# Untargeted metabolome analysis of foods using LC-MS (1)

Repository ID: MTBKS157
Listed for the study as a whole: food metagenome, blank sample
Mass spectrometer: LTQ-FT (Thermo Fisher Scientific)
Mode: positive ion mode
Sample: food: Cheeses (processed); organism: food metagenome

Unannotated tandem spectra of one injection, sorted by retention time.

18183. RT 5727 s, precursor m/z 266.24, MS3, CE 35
# Low, 0-10%
137.1375 111.9783 150.0018 178.1720 85.1921 194.3967 176.9975 180.2289 166.2036
# High, 50-100%
248.2643

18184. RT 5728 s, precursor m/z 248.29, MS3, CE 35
# Mid, 10-50%
152.3003 148.9559 206.2164 220.1816 164.1727 108.2054
# High, 50-100%
192.2019 163.0991 149.9282 136.0610

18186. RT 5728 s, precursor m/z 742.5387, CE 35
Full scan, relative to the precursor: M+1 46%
# Mid, 10-50%
602.6729 601.5175
# High, 50-100%
603.5189

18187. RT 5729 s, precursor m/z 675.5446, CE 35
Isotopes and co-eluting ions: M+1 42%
# Low, 0-10%
402.7090 598.3669 599.6947 492.6530
# Mid, 10-50%
658.5163
# High, 50-100%
657.4544

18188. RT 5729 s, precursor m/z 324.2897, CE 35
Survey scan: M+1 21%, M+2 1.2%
# High, 50-100%
268.2275

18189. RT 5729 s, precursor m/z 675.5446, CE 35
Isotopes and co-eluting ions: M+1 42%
# Low, 0-10%
410.3635 415.3704 529.4501 573.7900 491.2345
# Mid, 10-50%
659.8954 617.4813 600.7731 589.5175
# High, 50-100%
659.2836

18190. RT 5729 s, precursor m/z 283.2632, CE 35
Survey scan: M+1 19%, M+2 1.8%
# Low, 0-10%
186.1184 214.1225 213.1387 228.1264 200.1339 172.0504 241.9876 171.1687
# Mid, 10-50%
248.1804
# High, 50-100%
266.1512

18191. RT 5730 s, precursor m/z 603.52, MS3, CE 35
# Mid, 10-50%
246.5734 529.5400 264.1926 319.3723 320.2061 267.4773 321.2289 511.7132
# High, 50-100%
266.2672 265.2712

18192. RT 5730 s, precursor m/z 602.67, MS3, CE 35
# Mid, 10-50%
545.5503 313.2191 249.3767 379.6590
# High, 50-100%
528.5290 320.4611 321.2798 265.2350 529.5662

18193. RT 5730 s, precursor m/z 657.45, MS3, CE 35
# Low, 0-10%
183.9395 264.0630 280.2151 256.1818
# Mid, 10-50%
474.5477 250.2448
# High, 50-100%
598.2975

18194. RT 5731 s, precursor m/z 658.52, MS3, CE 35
# Mid, 10-50%
183.8666 474.5868 177.3533 599.5884 614.8734
# High, 50-100%
598.5214 475.4235

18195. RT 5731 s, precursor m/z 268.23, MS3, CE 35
# High, 50-100%
212.1072

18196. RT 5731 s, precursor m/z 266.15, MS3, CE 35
# Low, 0-10%
192.2012 177.1245 163.9127 134.9437 150.9698 138.1699 208.1530
# High, 50-100%
248.2825

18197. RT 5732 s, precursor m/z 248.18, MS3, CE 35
# Mid, 10-50%
178.2366 136.0883 164.2617
# High, 50-100%
192.3894 149.0767 72.4067 206.0092 162.9885 121.9396 191.2976

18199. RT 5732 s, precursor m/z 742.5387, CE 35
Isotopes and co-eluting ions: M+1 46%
# Low, 0-10%
601.4951
# Mid, 10-50%
602.6149
# High, 50-100%
603.5676

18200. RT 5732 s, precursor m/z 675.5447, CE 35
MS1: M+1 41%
# Low, 0-10%
598.5016 524.7062 589.6676 629.8539 504.2087
# High, 50-100%
657.4803 658.4759

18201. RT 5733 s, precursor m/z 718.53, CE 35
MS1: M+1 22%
# Mid, 10-50%
577.6104
# High, 50-100%
576.5074

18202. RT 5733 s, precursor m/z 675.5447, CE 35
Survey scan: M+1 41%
# Low, 0-10%
361.1612 555.5336 275.3409 573.5181 589.8100 549.1207 477.3865 600.2470 548.3499
# High, 50-100%
659.4584

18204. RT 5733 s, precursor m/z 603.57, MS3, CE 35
# Mid, 10-50%
247.3499 267.2219 264.3039 266.3024 339.7255 321.5891 183.2560
# High, 50-100%
320.4137 529.4325 265.2888

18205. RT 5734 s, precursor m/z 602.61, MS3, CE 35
# Mid, 10-50%
245.2770 187.0574 280.8113 287.1604 177.0904 266.4503
# High, 50-100%
265.3995 367.6720 320.6523

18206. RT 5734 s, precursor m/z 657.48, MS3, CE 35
# Low, 0-10%
619.5571 236.5217 345.9183
# Mid, 10-50%
264.4559 613.1578
# High, 50-100%
598.5284 184.1218 474.5192

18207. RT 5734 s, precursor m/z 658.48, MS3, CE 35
# Low, 0-10%
241.4888 423.4319 237.5465 473.7900
# Mid, 10-50%
599.5577 474.5505 475.2784
# High, 50-100%
598.3752

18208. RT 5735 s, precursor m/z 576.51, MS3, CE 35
# Mid, 10-50%
264.2241 502.6202 239.0825 319.3069 302.3015 249.0779 240.1038 163.1783
# High, 50-100%
263.3124 320.3470

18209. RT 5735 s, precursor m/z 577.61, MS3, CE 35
# Mid, 10-50%
264.3607 239.3031
# High, 50-100%
320.4196 263.2323 246.1919 189.3864 241.4913 240.3073 265.3169 501.6243

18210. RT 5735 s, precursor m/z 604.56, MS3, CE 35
# Mid, 10-50%
247.6564 240.1611 227.2081 201.1453 224.1400
# High, 50-100%
266.3157 339.1304 346.6546 265.3214 548.7825

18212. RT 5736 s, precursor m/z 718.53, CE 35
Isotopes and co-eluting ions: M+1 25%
# Mid, 10-50%
575.6414
# High, 50-100%
576.5823 577.5523

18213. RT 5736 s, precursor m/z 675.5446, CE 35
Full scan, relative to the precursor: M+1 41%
# Low, 0-10%
600.3907 599.1994 603.0529 461.1882 493.9236 565.6372 620.9030 660.5575
# Mid, 10-50%
385.8453
# High, 50-100%
659.5963

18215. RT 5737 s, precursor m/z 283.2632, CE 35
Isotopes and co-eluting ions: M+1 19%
# Low, 0-10%
214.0447 200.0761 228.0491 185.1998 186.1072 199.1117 153.0600 156.9619
# Mid, 10-50%
248.3073
# High, 50-100%
266.1715

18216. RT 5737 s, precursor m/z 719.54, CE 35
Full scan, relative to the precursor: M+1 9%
# Low, 0-10%
575.4089 702.1894 452.1899 327.0371 323.2679 491.4218
# Mid, 10-50%
576.7618 449.3021
# High, 50-100%
577.7350 578.5787

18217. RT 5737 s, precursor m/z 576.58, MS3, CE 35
# Mid, 10-50%
240.1908 321.2481 320.4233
# High, 50-100%
263.2265 239.1251 484.3309 319.3237 264.3081 246.3247 502.5433

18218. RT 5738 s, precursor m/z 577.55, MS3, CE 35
# Mid, 10-50%
239.0534 313.3692 320.2965 255.3663 292.5409
# High, 50-100%
240.1616 302.3517 319.4265 264.6637 263.2957

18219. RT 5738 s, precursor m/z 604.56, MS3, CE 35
# Mid, 10-50%
266.2177 248.3015 321.4179 264.0020 342.2220
# High, 50-100%
267.2570 319.5460 530.8033 265.2559 320.3836

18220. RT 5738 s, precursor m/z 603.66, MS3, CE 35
# Mid, 10-50%
473.7512 547.7443 508.7696 322.4958 339.0059 264.0380
# High, 50-100%
529.6735 265.3796 247.1140 454.9956

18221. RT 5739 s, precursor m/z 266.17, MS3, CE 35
# Low, 0-10%
177.9851 164.0495 109.1516 192.1411 150.8526 80.9425 194.1284 149.8052
# High, 50-100%
248.1988

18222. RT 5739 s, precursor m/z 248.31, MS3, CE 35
# Mid, 10-50%
80.8371 121.1325 94.9868 148.9730 136.0224 192.3304 150.2321
# High, 50-100%
163.9005 178.1300 162.9548

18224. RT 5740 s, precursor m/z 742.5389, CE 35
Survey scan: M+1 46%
# High, 50-100%
602.5623 601.5308

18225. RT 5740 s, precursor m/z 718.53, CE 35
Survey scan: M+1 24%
# Mid, 10-50%
577.5803 575.7784
# High, 50-100%
576.5771

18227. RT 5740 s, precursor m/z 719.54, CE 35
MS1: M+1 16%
# Low, 0-10%
575.4905
# Mid, 10-50%
578.5674 576.4955
# High, 50-100%
577.5642

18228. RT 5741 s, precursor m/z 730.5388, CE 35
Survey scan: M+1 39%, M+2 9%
# Low, 0-10%
575.4813 580.5558
# High, 50-100%
589.5035

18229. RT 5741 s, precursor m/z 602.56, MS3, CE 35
# Mid, 10-50%
264.6037 319.3358 509.5397 247.2834 266.1686 245.5188 320.3206 331.6208
# High, 50-100%
265.3662 263.2241

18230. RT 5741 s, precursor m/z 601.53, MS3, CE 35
# Mid, 10-50%
263.2664 321.6052 247.1995 509.5891 339.3094 291.4173
# High, 50-100%
265.2746 319.3279 527.6110 245.1797

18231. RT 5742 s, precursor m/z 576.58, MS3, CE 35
# Mid, 10-50%
189.1756 320.4020 502.5858 246.3815 240.0862
# High, 50-100%
263.3282 319.3701 264.3052 239.0391 245.4649

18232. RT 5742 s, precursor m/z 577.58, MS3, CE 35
# Mid, 10-50%
175.1036 221.1960 189.2012 245.7474
# High, 50-100%
264.3400 263.1790 320.3512 502.6718 238.8879 319.3918

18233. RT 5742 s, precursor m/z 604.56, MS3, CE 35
# Low, 0-10%
247.3886
# Mid, 10-50%
267.3105 321.3719 246.1532 187.3291 530.7551 265.3250 168.7943
# High, 50-100%
189.2967 266.5301

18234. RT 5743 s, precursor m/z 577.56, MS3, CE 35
# Mid, 10-50%
266.1780 245.5742
# High, 50-100%
265.1938 177.9240 319.4615 165.7440 321.1819 320.1021 241.1833 240.0020

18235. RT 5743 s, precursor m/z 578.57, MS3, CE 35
# Mid, 10-50%
321.3617
# High, 50-100%
266.4250 504.6259 426.4850

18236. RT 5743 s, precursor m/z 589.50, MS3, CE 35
# Low, 0-10%
313.6656 251.4537
# Mid, 10-50%
253.4681 175.0655 153.6604 265.2395 203.3097 459.4606
# High, 50-100%
319.2675 263.1665

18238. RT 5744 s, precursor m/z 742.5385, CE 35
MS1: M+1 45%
# High, 50-100%
601.5354

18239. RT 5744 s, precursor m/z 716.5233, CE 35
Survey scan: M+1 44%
# High, 50-100%
575.5699

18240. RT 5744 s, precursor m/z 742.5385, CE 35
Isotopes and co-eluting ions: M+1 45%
# Mid, 10-50%
602.5294
# High, 50-100%
601.5652

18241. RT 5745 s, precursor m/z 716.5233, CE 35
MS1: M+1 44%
# Mid, 10-50%
576.5455
# High, 50-100%
575.5410

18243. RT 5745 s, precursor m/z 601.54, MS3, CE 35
# Low, 0-10%
337.2661 189.1482
# Mid, 10-50%
319.3117 527.6241 247.4267 321.3233 245.1721 301.3327
# High, 50-100%
265.2773 263.2099

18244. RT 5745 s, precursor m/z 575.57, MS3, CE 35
# Low, 0-10%
483.1409 185.1960 361.3786
# Mid, 10-50%
239.1645 501.4962 301.3986 221.2289 245.2252
# High, 50-100%
263.2655 319.3798

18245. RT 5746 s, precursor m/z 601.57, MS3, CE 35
# Mid, 10-50%
321.2906 247.3770 527.5662 509.4941 177.0947 335.1005 583.7750
# High, 50-100%
319.3698 265.1401 263.3405

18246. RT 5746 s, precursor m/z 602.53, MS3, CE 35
# Mid, 10-50%
527.5362 247.4413 266.3656 245.3699 264.5702 175.1042 321.1726
# High, 50-100%
265.3776 263.2369 319.4088

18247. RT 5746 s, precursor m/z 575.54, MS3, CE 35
# Low, 0-10%
203.2779
# Mid, 10-50%
319.3817 501.4759 221.3082 175.2096 245.1861 335.2443 519.4651
# High, 50-100%
263.2938 239.0049

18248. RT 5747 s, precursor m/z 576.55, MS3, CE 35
# Mid, 10-50%
501.5702 245.2683 313.3376 175.1355 221.1735 189.2322 207.2202
# High, 50-100%
263.2545 319.3172 239.1302

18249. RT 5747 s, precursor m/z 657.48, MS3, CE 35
# Low, 0-10%
272.2556 374.3647 282.1619 260.8324
# Mid, 10-50%
474.7773 354.8740 184.1304 236.2356
# High, 50-100%
598.5038

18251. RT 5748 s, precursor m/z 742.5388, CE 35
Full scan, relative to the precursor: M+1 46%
# High, 50-100%
601.5421

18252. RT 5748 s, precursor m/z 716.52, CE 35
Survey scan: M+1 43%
# High, 50-100%
575.5872

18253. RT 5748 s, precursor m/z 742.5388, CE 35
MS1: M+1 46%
# High, 50-100%
601.5446 602.5944

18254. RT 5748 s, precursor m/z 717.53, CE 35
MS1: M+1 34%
# Mid, 10-50%
576.5738
# High, 50-100%
575.5414

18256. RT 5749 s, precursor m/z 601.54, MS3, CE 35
# Mid, 10-50%
527.6755 321.2978 247.1983 339.4880 509.5912 545.5062 245.3936
# High, 50-100%
319.4297 265.3315 263.3046

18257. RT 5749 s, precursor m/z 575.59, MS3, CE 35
# Mid, 10-50%
501.4569 245.3086 175.1669 313.5524 249.0022 483.5682 189.3022
# High, 50-100%
319.3069 263.2842 239.1243

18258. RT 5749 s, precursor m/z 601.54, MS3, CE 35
# Mid, 10-50%
263.2286 509.5748 247.2205 301.3190 251.6323 361.4822 209.1459
# High, 50-100%
265.2373 527.5192 319.3073

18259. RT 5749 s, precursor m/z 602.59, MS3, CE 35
# Mid, 10-50%
319.4352 528.5017 263.2442 340.2725 277.4144 527.7006 245.3358 320.2987 321.3899
# High, 50-100%
265.3169

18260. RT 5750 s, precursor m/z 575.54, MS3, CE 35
# Mid, 10-50%
245.2440 519.6107 467.5896 297.3316 335.4651 237.3569
# High, 50-100%
263.3101 239.1678 319.3124 501.6172

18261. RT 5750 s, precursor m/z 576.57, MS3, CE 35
# Mid, 10-50%
175.1745 264.2506 501.5992 245.3765 177.0788 266.4762 269.3811
# High, 50-100%
319.2842 239.1078 263.3950

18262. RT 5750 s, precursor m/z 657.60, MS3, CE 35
# Mid, 10-50%
184.0631 359.2105 474.2624 614.2838 612.5246
# High, 50-100%
598.4084 544.7724

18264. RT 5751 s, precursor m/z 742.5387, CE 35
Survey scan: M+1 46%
# High, 50-100%
601.5400

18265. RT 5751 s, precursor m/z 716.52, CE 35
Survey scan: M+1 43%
# High, 50-100%
575.5019

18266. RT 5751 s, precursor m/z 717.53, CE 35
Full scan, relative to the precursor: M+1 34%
# Mid, 10-50%
576.6130
# High, 50-100%
575.5364

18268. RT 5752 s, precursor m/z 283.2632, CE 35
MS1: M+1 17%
# Low, 0-10%
213.0490 199.1243 185.0472 227.2288 171.0320 142.9714 241.0822
# Mid, 10-50%
247.2795
# High, 50-100%
265.2012

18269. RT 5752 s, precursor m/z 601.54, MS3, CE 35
# Low, 0-10%
213.1940
# Mid, 10-50%
527.5627 247.2934 321.5593 509.7026 245.3934 188.8493
# High, 50-100%
265.2441 319.3601 263.2313

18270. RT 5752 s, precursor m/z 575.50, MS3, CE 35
# Low, 0-10%
313.2814 189.0930
# Mid, 10-50%
501.6287 221.0560 245.3198 175.0966 203.1837
# High, 50-100%
263.2147 239.0900 319.2736

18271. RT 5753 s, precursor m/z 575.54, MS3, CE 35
# Mid, 10-50%
175.2386 501.6071 189.2123 301.4024 313.3003 245.3102 199.1652
# High, 50-100%
239.0872 263.2614 319.2844

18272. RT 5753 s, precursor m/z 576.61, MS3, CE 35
# Mid, 10-50%
249.0793 502.5785 175.2648 235.1860 295.4194 501.2409 519.6176
# High, 50-100%
319.4683 263.2892 239.1752

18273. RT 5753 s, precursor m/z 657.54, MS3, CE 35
# Low, 0-10%
250.2890
# Mid, 10-50%
184.0211 474.5969
# High, 50-100%
598.4039

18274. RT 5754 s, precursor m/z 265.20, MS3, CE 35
# Low, 0-10%
177.1950 163.1996 149.1416 191.1295 94.9708 152.9817 151.1414
# High, 50-100%
247.2657

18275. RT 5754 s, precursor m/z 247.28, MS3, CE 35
# Mid, 10-50%
120.9740 205.2958 106.9969 151.0564 123.0357
# High, 50-100%
149.1502 163.0181 177.2184 134.9666 191.0980

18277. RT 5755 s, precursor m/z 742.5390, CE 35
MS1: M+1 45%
# Mid, 10-50%
601.6215
# High, 50-100%
603.5359 602.5588

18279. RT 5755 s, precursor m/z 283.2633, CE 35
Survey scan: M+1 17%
# Low, 0-10%
213.0442 199.1083 185.1582 227.0787 171.0359 157.0099 195.0310 142.9709
# Mid, 10-50%
247.2067
# High, 50-100%
265.1816

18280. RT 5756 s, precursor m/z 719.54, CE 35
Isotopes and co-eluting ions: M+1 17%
# Low, 0-10%
575.5872
# Mid, 10-50%
578.6295 576.8669
# High, 50-100%
577.6057

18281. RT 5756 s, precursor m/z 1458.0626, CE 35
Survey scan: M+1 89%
# Mid, 10-50%
766.6035 1440.6322 1414.6594
# High, 50-100%
739.3879 804.1365

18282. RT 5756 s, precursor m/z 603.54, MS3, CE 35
# Mid, 10-50%
285.2898 529.5079 188.1350 247.2407
# High, 50-100%
264.2581 266.3331 267.0770 265.3075 303.5930 221.3210

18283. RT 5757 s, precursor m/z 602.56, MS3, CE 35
# Mid, 10-50%
319.2029 486.0322
# High, 50-100%
528.5477 337.3992 321.4264 266.2149 320.7398 263.2322 177.1898 338.8207

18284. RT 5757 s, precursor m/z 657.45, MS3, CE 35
# Low, 0-10%
427.5612 250.4513
# Mid, 10-50%
474.6124
# High, 50-100%
598.4613

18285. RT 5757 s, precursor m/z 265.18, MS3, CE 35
# Low, 0-10%
163.0208 149.0618 177.1424 178.9241 191.1230 151.0643 164.9891 205.3348
# High, 50-100%
247.2875

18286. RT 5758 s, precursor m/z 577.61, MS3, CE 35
# Mid, 10-50%
240.2054 239.3090 296.3883 221.0137 313.4148
# High, 50-100%
263.2353 484.7508 503.8015 237.4068 190.3068

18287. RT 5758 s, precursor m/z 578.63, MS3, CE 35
# Mid, 10-50%
296.0756 172.0297
# High, 50-100%
250.0845 503.5135 265.3561 504.7731 266.1906 321.0881 304.6171 320.3667

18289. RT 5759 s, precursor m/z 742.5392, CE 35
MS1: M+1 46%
# Low, 0-10%
601.5560
# Mid, 10-50%
602.7252
# High, 50-100%
603.5651

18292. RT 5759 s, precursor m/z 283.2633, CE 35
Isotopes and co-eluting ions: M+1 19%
# Low, 0-10%
199.1896 213.1334 171.1059 227.0709 149.0994 156.9498 142.8831
# Mid, 10-50%
247.2468 185.1063
# High, 50-100%
265.2549

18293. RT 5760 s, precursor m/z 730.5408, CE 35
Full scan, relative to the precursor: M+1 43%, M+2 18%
# Low, 0-10%
575.6175 580.7623
# High, 50-100%
589.5089

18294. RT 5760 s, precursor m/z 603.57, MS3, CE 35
# High, 50-100%
264.5477 266.2650 265.2310 320.3618 321.5406 247.3067 322.1710 529.6656 339.4016 267.1382

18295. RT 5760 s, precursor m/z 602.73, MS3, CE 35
# Mid, 10-50%
321.0322 266.3986 337.3906 591.5797 339.5120 319.5735 320.3477
# High, 50-100%
324.4861 529.7407 263.1895

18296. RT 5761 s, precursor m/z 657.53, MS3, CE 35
# Low, 0-10%
651.0085 264.5081 236.4303 375.3606
# Mid, 10-50%
474.7051
# High, 50-100%
598.4001

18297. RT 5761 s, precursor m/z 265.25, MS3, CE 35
# Low, 0-10%
135.1835 164.9306 177.1980 151.2473 191.0833 123.0276 149.0280 96.9394 137.0883
# High, 50-100%
247.2070

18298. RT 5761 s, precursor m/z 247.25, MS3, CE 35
# Low, 0-10%
177.4320
# Mid, 10-50%
165.0693 191.2485 135.1982 108.8692 107.1351 121.1023 137.0087
# High, 50-100%
149.1242 163.1710

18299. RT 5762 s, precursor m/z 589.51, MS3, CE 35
# Mid, 10-50%
327.2429 313.5341 245.2855 184.9892
# High, 50-100%
263.4408 515.6849 251.3593 253.0034 308.3706 319.6893

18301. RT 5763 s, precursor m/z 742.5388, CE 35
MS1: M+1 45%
# Low, 0-10%
601.5013
# Mid, 10-50%
602.7440
# High, 50-100%
603.5663

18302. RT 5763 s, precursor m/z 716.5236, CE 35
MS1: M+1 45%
# Mid, 10-50%
575.7753 577.5555
# High, 50-100%
576.5689

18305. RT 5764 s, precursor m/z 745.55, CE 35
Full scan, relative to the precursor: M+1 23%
# Low, 0-10%
404.8383
# Mid, 10-50%
603.6135 602.7383
# High, 50-100%
604.6312

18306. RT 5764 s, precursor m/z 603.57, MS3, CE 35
# Mid, 10-50%
320.2892 285.2648 441.3172 263.2585 531.3029 185.1963 264.1737
# High, 50-100%
265.2505 266.8187 321.4670

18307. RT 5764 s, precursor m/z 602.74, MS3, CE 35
# Mid, 10-50%
319.6322 527.6721 339.5396 234.3530 324.5812 528.6082
# High, 50-100%
266.4726 265.3260 263.0692 264.2465

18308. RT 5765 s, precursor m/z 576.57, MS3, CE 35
# Mid, 10-50%
240.0420 201.3301 263.2172 221.1716 245.2065 177.3914
# High, 50-100%
502.5969 320.1973 264.1947 175.9642

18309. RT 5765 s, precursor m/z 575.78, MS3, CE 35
# Mid, 10-50%
414.7469 176.1245 319.1962 245.2647
# High, 50-100%
263.3059 239.1143 320.4658 264.3236 502.6418 283.5228

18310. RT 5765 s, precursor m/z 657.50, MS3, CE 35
# Low, 0-10%
235.9871 198.8490 238.4679 250.5348 318.2222
# Mid, 10-50%
184.0220 474.3769
# High, 50-100%
598.3783

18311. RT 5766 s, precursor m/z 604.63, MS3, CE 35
# Mid, 10-50%
586.7534 548.4378 320.4556 264.4647 528.8070
# High, 50-100%
266.3578 265.3181 530.5690 339.3461 321.5204

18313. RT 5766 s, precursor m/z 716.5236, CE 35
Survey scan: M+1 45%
# Mid, 10-50%
577.6181
# High, 50-100%
576.4586

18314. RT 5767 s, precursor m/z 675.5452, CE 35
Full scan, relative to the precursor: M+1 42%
# Low, 0-10%
473.2743 395.1647
# Mid, 10-50%
588.5836 499.4278
# High, 50-100%
658.7125 659.6659

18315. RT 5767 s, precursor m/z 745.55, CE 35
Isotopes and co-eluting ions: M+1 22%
# Low, 0-10%
601.9120
# Mid, 10-50%
603.5906 602.6874
# High, 50-100%
604.6447

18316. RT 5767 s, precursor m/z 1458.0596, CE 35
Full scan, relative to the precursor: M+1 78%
# Low, 0-10%
504.1653
# Mid, 10-50%
677.8110 1109.9313 497.2538 937.2126
# High, 50-100%
1440.6923

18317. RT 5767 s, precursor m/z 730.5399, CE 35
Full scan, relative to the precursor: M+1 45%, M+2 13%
# Low, 0-10%
575.5845 580.5257
# High, 50-100%
589.5201

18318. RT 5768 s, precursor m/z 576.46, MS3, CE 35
# Mid, 10-50%
263.6455 320.5341 213.2824 175.0951 216.1039 264.3067
# High, 50-100%
239.0562 296.9917 319.3586 502.6370

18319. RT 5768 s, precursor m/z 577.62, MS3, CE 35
# Mid, 10-50%
502.7328 301.3887 240.3533
# High, 50-100%
263.3045 264.3960 321.4954 319.1954 239.0474 164.0804 250.2106

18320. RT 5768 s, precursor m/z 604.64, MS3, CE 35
# Mid, 10-50%
248.3296 181.2285 266.4074 267.0686 314.2004 247.0632 263.2071
# High, 50-100%
265.4753 340.2976 339.5691

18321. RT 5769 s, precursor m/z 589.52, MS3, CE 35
# Mid, 10-50%
265.1988 178.9185 275.5568 189.0477 203.2174 252.9722 234.9463
# High, 50-100%
319.3287 263.3746 515.6712

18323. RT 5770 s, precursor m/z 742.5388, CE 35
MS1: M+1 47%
# Mid, 10-50%
602.6550
# High, 50-100%
601.5588
